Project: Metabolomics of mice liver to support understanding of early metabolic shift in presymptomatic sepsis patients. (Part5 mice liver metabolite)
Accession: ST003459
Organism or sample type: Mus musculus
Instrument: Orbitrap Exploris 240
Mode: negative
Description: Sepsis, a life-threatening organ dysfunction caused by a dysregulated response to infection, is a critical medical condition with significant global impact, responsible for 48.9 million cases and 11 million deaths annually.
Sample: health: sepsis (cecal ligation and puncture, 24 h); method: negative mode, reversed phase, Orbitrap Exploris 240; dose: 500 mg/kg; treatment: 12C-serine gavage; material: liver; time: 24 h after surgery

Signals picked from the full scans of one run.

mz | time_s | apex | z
134.895 | 136 | 6.3e4 | -
130.936 | 136 | 5.4e4 | -
157.968 | 136 | 5.2e4 | -
163.897 | 136 | 4.9e4 | -
203.844 | 136 | 4.3e4 | -
98.939 | 136 | 3.9e4 | -
177.845 | 136 | 3.7e4 | -
159.860 | 136 | 3.6e4 | -
315.864 | 136 | 3.6e4 | -
158.939 | 136 | 3.4e4 | -
200.851 | 136 | 2.9e4 | -
129.867 | 137 | 1.6e5 | -
145.881 | 137 | 6.7e4 | -
179.842 | 137 | 3.5e4 | -
121.904 | 137 | 3.5e4 | -
261.851 | 137 | 2.9e4 | -
147.947 | 137 | 2.9e4 | -
133.907 | 138 | 1.1e5 | -
228.846 | 138 | 8.5e4 | -
197.808 | 138 | 1.1e5 | -
230.843 | 138 | 5.7e4 | -
292.966 | 140 | 6.8e4 | -
148.044 | 140 | 6.5e4 | -
293.974 | 140 | 4.4e4 | -
285.874 | 144 | 2.9e4 | -
295.903 | 144 | 3.9e4 | -
305.932 | 144 | 3.9e4 | -
115.004 | 144 | 3.8e4 | -
133.907 | 145 | 9.8e4 | -
133.907 | 147 | 9.6e4 | -
183.848 | 147 | 3.7e4 | -
344.866 | 148 | 5.4e4 | -
187.861 | 148 | 4.5e4 | -
189.858 | 148 | 3.3e4 | -
111.020 | 149 | 1.7e5 | -
306.077 | 149 | 7.6e4 | 1
267.848 | 149 | 3.4e4 | -
157.872 | 150 | 1.5e5 | -
218.868 | 153 | 2.8e4 | -
240.872 | 154 | 6.1e4 | -
